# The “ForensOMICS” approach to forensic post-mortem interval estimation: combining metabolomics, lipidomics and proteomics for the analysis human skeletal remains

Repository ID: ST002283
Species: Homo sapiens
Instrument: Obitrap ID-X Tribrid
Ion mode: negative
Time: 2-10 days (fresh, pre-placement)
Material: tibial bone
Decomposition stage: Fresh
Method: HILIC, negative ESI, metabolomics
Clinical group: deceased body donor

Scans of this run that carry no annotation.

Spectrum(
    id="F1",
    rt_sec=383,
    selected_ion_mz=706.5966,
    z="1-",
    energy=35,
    mz=np.array([148.912, 174.956, 259.131, 304.915, 597.973, 642.585, 660.596]),
    h=np.array([37, 44, 42, 41, 43, 78, 100])
)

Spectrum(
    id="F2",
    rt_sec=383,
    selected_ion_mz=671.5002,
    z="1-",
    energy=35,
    mz=np.array([97.030, 130.140, 144.823, 279.697, 309.200, 484.312]),
    h=np.array([84, 91, 94, 81, 81, 100])
)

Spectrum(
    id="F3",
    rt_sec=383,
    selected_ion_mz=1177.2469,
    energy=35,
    mz=np.array([129.096, 149.037, 152.829, 154.969, 361.962, 364.087, 640.909, 872.637, 1051.586]),
    h=np.array([61, 58, 69, 67, 86, 91, 95, 93, 100])
)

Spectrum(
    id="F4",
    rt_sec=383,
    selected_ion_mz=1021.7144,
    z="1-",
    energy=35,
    mz=np.array([125.155, 166.947, 184.861, 281.249, 391.705, 429.058, 454.307, 468.182, 538.493, 879.671]),
    h=np.array([86, 77, 74, 87, 100, 89, 81, 97, 89, 91])
)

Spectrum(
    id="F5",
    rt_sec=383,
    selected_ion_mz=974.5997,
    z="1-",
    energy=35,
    mz=np.array([112.985, 115.939, 136.075, 178.084, 216.200, 276.843, 297.004, 430.943, 459.492, 468.134, 530.852, 702.512, 860.605, 882.581]),
    h=np.array([41, 13, 15, 15, 18, 18, 19, 20, 24, 21, 24, 20, 100, 20])
)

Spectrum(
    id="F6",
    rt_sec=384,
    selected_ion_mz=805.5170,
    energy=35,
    mz=np.array([102.956, 125.096, 281.247, 399.882, 525.374, 563.928, 627.518, 687.543, 741.601, 759.615]),
    h=np.array([10, 7, 6, 5, 6, 4, 100, 11, 5, 59])
)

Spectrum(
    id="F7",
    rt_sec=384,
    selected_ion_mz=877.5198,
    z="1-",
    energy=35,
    mz=np.array([118.965, 118.971, 122.862, 125.979, 144.827, 146.960, 174.955, 194.160, 336.140, 365.873, 527.480, 699.558, 741.604, 831.655]),
    h=np.array([10, 5, 7, 7, 8, 72, 100, 9, 10, 11, 9, 26, 19, 30])
)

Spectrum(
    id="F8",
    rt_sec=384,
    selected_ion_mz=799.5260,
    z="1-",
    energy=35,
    mz=np.array([96.047, 96.090, 96.959, 96.969, 104.945, 119.998, 204.916, 218.798, 507.020, 580.979, 669.105, 687.538, 799.532]),
    h=np.array([8, 8, 100, 19, 11, 9, 14, 15, 16, 15, 16, 23, 50])
)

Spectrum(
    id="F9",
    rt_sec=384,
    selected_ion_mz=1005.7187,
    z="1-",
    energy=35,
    mz=np.array([98.888, 106.137, 107.019, 153.165, 173.177, 174.028, 178.809, 206.822, 230.943, 274.051, 281.247, 370.359]),
    h=np.array([30, 31, 33, 48, 45, 45, 47, 47, 50, 54, 100, 53])
)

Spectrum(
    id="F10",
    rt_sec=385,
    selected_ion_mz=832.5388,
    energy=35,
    mz=np.array([129.975, 178.004, 179.225, 208.844, 243.020, 257.292, 266.872, 341.382, 358.768, 378.164, 508.706, 512.552, 688.547, 786.444]),
    h=np.array([64, 24, 25, 27, 30, 29, 28, 31, 30, 29, 34, 31, 100, 75])
)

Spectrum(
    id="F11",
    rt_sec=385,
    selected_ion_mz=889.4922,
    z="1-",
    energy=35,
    mz=np.array([104.061, 105.923, 110.975, 115.136, 139.054, 175.183, 186.928, 210.202, 263.170, 616.560, 673.219, 687.544, 821.507]),
    h=np.array([22, 40, 40, 25, 28, 37, 50, 40, 40, 46, 46, 68, 100])
)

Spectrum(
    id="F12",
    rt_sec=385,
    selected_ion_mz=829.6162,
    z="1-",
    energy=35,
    mz=np.array([104.115, 104.861, 105.856, 112.985, 115.090, 152.167, 168.042, 179.929, 204.829, 253.827, 266.273, 482.735, 687.542]),
    h=np.array([11, 10, 14, 14, 11, 15, 22, 13, 15, 16, 17, 23, 100])
)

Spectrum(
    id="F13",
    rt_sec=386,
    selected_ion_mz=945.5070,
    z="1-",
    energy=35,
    mz=np.array([146.960, 163.159, 174.955, 242.269, 242.942, 296.359, 441.150, 730.859, 732.610, 815.602, 824.937]),
    h=np.array([25, 4, 100, 5, 24, 5, 5, 5, 5, 5, 5])
)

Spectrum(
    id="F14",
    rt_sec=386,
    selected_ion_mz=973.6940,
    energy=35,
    mz=np.array([131.097, 255.233, 340.348, 364.426, 388.657, 570.719, 583.056, 795.556, 836.565, 843.628, 891.473, 909.650]),
    h=np.array([42, 59, 56, 77, 62, 63, 71, 56, 67, 67, 59, 100])
)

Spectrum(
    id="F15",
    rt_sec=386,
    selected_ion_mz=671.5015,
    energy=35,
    mz=np.array([105.848, 149.968, 193.882, 242.026, 351.844, 414.252, 487.008]),
    h=np.array([100, 60, 55, 58, 58, 64, 60])
)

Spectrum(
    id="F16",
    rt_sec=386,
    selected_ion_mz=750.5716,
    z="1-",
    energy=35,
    mz=np.array([168.042, 688.546, 689.549, 690.551]),
    h=np.array([11, 10, 12, 100])
)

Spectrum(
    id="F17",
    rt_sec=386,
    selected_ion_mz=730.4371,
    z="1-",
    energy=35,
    mz=np.array([89.110, 136.973, 202.047, 262.126, 462.289, 463.291, 552.337, 553.341, 594.384, 595.387, 685.439]),
    h=np.array([5, 5, 5, 5, 18, 44, 8, 40, 8, 40, 100])
)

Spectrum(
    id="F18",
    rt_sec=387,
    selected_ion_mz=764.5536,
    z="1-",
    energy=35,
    mz=np.array([148.152, 383.891, 462.486, 480.222, 627.518, 628.521, 687.542, 718.570, 764.551]),
    h=np.array([6, 9, 8, 7, 14, 100, 56, 59, 38])
)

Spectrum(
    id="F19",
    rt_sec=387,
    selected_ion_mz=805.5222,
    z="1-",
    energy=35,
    mz=np.array([102.956, 172.206, 263.325, 277.006, 281.248, 539.762, 545.770, 594.605, 627.518, 687.542, 759.615, 775.061]),
    h=np.array([24, 4, 4, 4, 5, 4, 5, 5, 100, 19, 46, 5])
)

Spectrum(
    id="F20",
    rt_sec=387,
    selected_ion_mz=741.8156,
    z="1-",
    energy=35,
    mz=np.array([102.062, 105.905, 122.065, 147.119, 157.069, 190.166, 262.000, 689.548]),
    h=np.array([12, 13, 14, 16, 17, 19, 20, 100])
)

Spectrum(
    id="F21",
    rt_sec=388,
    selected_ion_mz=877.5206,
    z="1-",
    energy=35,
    mz=np.array([118.966, 146.960, 174.955, 699.560, 741.605, 831.657]),
    h=np.array([4, 42, 100, 10, 4, 7])
)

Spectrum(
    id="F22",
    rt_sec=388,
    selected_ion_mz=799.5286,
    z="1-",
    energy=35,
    mz=np.array([96.959, 96.969, 196.997, 205.763, 293.911, 382.199, 388.333, 573.524, 581.866, 677.662, 687.542, 799.530]),
    h=np.array([100, 19, 5, 5, 4, 5, 5, 5, 5, 5, 15, 58])
)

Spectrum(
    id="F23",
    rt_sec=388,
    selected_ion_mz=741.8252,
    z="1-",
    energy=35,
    mz=np.array([102.903, 103.897, 121.981, 149.994, 185.913, 194.162, 307.726, 689.548]),
    h=np.array([16, 13, 15, 16, 19, 18, 24, 100])
)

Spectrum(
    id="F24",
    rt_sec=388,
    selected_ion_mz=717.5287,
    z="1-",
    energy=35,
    mz=np.array([113.118, 131.987, 386.189, 439.910, 615.333, 618.833]),
    h=np.array([83, 81, 100, 88, 85, 87])
)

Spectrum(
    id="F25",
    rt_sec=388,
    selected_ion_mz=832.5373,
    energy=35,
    mz=np.array([128.959, 129.975, 219.241, 226.904, 342.824, 380.664, 688.547, 786.445]),
    h=np.array([22, 93, 27, 42, 33, 30, 100, 61])
)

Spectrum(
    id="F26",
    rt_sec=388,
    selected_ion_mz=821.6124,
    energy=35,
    mz=np.array([99.057, 107.098, 110.005, 135.820, 140.899, 173.827, 181.222, 192.921, 200.087, 204.931, 455.437, 503.199, 687.539, 821.615]),
    h=np.array([16, 18, 15, 19, 20, 23, 21, 26, 23, 24, 28, 24, 30, 100])
)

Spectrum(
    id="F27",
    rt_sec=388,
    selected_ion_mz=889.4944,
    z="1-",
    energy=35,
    mz=np.array([98.997, 116.129, 144.057, 232.224, 308.335, 346.383, 631.888, 687.542, 695.497, 721.578, 762.433, 787.189, 821.504, 865.985]),
    h=np.array([16, 18, 22, 27, 27, 28, 30, 100, 29, 44, 35, 30, 48, 35])
)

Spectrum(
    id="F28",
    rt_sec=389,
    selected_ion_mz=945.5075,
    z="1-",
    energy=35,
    mz=np.array([146.960, 150.003, 174.955, 198.900, 206.934, 242.942, 293.036, 629.294]),
    h=np.array([32, 4, 100, 4, 4, 26, 5, 5])
)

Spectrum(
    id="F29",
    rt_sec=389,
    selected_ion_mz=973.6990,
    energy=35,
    mz=np.array([155.919, 248.106, 270.779, 277.961, 300.911, 510.911, 708.168, 795.561]),
    h=np.array([63, 80, 81, 73, 76, 74, 80, 100])
)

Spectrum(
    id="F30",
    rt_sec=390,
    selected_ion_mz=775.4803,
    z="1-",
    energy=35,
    mz=np.array([85.022, 91.045, 170.190, 210.235, 241.785, 253.216, 255.232, 268.762, 343.754, 393.016, 410.889, 716.522]),
    h=np.array([10, 12, 21, 22, 20, 47, 32, 23, 25, 23, 25, 100])
)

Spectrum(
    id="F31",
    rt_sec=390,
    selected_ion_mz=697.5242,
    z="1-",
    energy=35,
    mz=np.array([220.777, 247.889, 272.299, 283.261, 288.962, 293.210, 334.103, 600.668]),
    h=np.array([77, 71, 75, 88, 93, 100, 71, 74])
)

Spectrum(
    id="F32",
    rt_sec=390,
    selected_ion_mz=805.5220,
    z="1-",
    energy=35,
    mz=np.array([102.956, 168.042, 177.088, 281.247, 303.171, 609.511, 616.108, 627.518, 638.073, 687.540, 759.615]),
    h=np.array([36, 5, 4, 6, 4, 6, 5, 100, 5, 25, 41])
)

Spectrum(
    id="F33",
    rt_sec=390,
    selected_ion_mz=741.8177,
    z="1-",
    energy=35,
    mz=np.array([125.092, 134.959, 143.939, 145.944, 156.184, 195.814, 418.906, 689.548, 700.803, 735.894]),
    h=np.array([18, 19, 17, 17, 20, 21, 23, 100, 24, 27])
)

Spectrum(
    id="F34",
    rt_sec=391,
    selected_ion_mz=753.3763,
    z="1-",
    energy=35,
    mz=np.array([85.038, 85.912, 93.963, 111.116, 125.097, 133.862, 161.012, 264.830, 388.939, 523.042, 642.149, 707.545]),
    h=np.array([48, 42, 45, 54, 88, 57, 69, 86, 98, 100, 90, 99])
)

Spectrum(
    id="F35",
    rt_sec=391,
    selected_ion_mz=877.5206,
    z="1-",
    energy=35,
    mz=np.array([118.966, 146.960, 174.955, 699.558, 741.607, 831.656]),
    h=np.array([7, 48, 100, 9, 9, 9])
)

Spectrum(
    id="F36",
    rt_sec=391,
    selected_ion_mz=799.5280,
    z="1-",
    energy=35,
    mz=np.array([96.959, 96.969, 109.895, 118.856, 135.932, 144.857, 277.005, 290.033, 360.358, 400.342, 687.539, 799.530]),
    h=np.array([100, 24, 4, 5, 6, 5, 7, 7, 8, 7, 15, 48])
)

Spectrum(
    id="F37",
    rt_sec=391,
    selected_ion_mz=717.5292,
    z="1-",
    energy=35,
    mz=np.array([99.009, 165.081, 227.281, 264.749, 500.267, 551.348, 717.531]),
    h=np.array([100, 24, 26, 28, 29, 29, 41])
)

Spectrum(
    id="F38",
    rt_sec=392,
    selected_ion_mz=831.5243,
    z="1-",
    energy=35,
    mz=np.array([114.027, 129.975, 172.021, 222.273, 270.201, 301.869, 498.800, 597.598, 688.544, 706.375, 786.446]),
    h=np.array([17, 42, 22, 28, 28, 25, 32, 28, 66, 27, 100])
)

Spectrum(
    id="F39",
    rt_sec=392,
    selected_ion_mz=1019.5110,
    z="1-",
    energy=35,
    mz=np.array([112.985, 162.857, 170.008, 180.911, 180.972, 185.084, 192.824, 246.146, 248.898, 248.960, 250.071, 303.299, 367.201, 515.674]),
    h=np.array([100, 14, 14, 19, 28, 13, 15, 15, 20, 24, 15, 14, 22, 17])
)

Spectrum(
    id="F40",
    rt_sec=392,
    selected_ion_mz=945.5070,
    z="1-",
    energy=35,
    mz=np.array([116.925, 146.960, 174.955, 211.859, 219.028, 228.882, 242.942, 635.140, 733.147, 773.284, 917.023]),
    h=np.array([4, 33, 100, 6, 6, 6, 23, 6, 7, 7, 8])
)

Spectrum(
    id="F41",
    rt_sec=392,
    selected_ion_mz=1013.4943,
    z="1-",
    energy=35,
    mz=np.array([146.960, 174.955, 176.020, 208.852, 238.131, 242.942, 249.840, 266.265, 287.755, 299.676, 310.930, 323.778, 689.519, 708.729]),
    h=np.array([29, 100, 10, 10, 12, 34, 10, 12, 12, 10, 13, 12, 12, 13])
)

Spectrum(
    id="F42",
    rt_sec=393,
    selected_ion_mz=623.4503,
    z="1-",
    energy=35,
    mz=np.array([175.088, 176.860, 185.942, 196.838, 229.149, 236.978, 461.363, 508.710, 522.789, 606.723, 618.099]),
    h=np.array([99, 88, 90, 87, 94, 93, 97, 90, 100, 98, 97])
)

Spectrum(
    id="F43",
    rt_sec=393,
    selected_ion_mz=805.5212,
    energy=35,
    mz=np.array([102.956, 237.068, 541.482, 627.518, 687.546, 759.614]),
    h=np.array([11, 4, 4, 100, 6, 58])
)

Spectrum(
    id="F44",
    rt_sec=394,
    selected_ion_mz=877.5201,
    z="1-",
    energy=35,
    mz=np.array([118.966, 146.960, 174.955, 447.081, 637.085, 699.557, 741.606, 831.656]),
    h=np.array([9, 62, 100, 9, 12, 31, 38, 21])
)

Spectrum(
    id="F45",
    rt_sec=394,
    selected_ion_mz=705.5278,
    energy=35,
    mz=np.array([106.885, 124.835, 128.993, 129.945, 130.128, 163.959, 246.883, 280.870, 523.274, 593.051, 660.150]),
    h=np.array([85, 88, 91, 92, 100, 94, 90, 96, 91, 91, 100])
)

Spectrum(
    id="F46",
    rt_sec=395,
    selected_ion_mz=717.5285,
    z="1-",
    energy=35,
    mz=np.array([99.009, 106.050, 228.116, 285.816, 566.932]),
    h=np.array([100, 29, 28, 27, 27])
)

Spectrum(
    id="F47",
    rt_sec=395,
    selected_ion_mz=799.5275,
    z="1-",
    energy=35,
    mz=np.array([92.043, 95.005, 96.959, 100.879, 112.985, 122.057, 145.036, 155.067, 166.157, 500.900, 618.205, 745.770, 799.524]),
    h=np.array([29, 27, 64, 28, 61, 33, 47, 43, 42, 53, 58, 50, 100])
)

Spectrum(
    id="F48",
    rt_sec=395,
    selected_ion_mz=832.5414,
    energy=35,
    mz=np.array([104.985, 111.052, 120.909, 364.651, 385.467, 574.633, 786.446]),
    h=np.array([25, 29, 28, 46, 45, 56, 100])
)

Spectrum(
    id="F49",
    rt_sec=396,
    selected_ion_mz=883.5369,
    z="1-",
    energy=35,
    mz=np.array([96.022, 112.985, 141.837, 153.927, 165.890, 189.814, 196.064, 211.210, 254.075, 266.828, 288.948, 441.229, 533.568, 687.543]),
    h=np.array([17, 100, 24, 22, 25, 28, 24, 26, 31, 30, 30, 31, 30, 68])
)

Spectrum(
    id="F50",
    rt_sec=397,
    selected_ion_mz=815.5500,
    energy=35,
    mz=np.array([98.969, 112.985, 116.843, 143.159, 161.190, 169.086, 188.958, 198.167, 257.963, 281.248, 390.249, 687.542]),
    h=np.array([7, 100, 9, 11, 12, 12, 13, 12, 13, 15, 14, 51])
)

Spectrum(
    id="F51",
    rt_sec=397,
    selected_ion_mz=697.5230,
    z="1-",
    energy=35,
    mz=np.array([163.097, 175.075, 178.837, 207.989, 236.103, 256.029, 293.174, 394.346, 485.045, 612.389]),
    h=np.array([80, 77, 79, 78, 75, 89, 80, 74, 84, 100])
)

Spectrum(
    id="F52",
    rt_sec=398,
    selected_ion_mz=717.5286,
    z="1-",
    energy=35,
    mz=np.array([82.037, 105.868, 215.892, 418.896, 488.463, 533.059, 543.553, 656.580]),
    h=np.array([81, 84, 90, 86, 100, 78, 95, 88])
)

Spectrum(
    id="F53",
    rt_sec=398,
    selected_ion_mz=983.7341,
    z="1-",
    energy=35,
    mz=np.array([103.933, 185.941, 219.922, 255.232]),
    h=np.array([32, 50, 57, 100])
)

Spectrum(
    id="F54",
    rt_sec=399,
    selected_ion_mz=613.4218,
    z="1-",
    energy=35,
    mz=np.array([84.893, 232.250, 237.290, 298.079, 531.727, 543.396, 567.520]),
    h=np.array([75, 90, 89, 87, 88, 88, 100])
)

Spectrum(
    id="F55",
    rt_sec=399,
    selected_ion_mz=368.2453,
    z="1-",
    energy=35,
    mz=np.array([61.896, 64.096, 183.025, 183.049, 198.968, 199.044, 217.967, 224.076, 226.020, 232.873, 296.097, 303.824, 324.092, 329.688]),
    h=np.array([16, 17, 18, 23, 17, 23, 17, 38, 19, 22, 38, 18, 100, 17])
)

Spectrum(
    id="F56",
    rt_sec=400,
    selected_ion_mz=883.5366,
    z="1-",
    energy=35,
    mz=np.array([92.968, 100.042, 112.985, 121.883, 162.827, 185.112, 224.918, 271.277, 379.003, 540.659, 705.490]),
    h=np.array([26, 34, 100, 37, 39, 39, 55, 46, 59, 49, 50])
)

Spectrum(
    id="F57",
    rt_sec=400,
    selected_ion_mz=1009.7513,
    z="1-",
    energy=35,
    mz=np.array([104.107, 106.991, 115.921, 119.897, 120.089, 125.855, 230.923, 281.247, 302.124, 486.923, 488.389, 535.361, 565.245, 896.137]),
    h=np.array([31, 34, 36, 47, 36, 43, 66, 100, 62, 66, 53, 53, 58, 58])
)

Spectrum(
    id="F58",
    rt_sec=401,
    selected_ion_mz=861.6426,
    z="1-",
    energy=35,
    mz=np.array([126.966, 146.899, 172.923, 250.040, 281.247, 350.780, 351.667, 353.169, 469.211, 601.325, 701.741, 716.833, 813.462, 861.641]),
    h=np.array([14, 12, 14, 15, 57, 17, 18, 15, 17, 16, 17, 17, 17, 100])
)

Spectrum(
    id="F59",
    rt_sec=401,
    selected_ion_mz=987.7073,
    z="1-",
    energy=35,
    mz=np.array([135.828, 191.863, 271.748, 407.273, 571.526]),
    h=np.array([64, 77, 81, 100, 93])
)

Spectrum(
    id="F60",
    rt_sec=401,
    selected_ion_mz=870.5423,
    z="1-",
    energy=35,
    mz=np.array([94.911, 112.985, 132.966, 148.026, 150.068, 156.082, 159.020, 159.970, 162.186, 180.960, 199.030, 207.958, 346.928, 420.360]),
    h=np.array([44, 100, 51, 56, 50, 54, 53, 52, 54, 60, 58, 59, 68, 70])
)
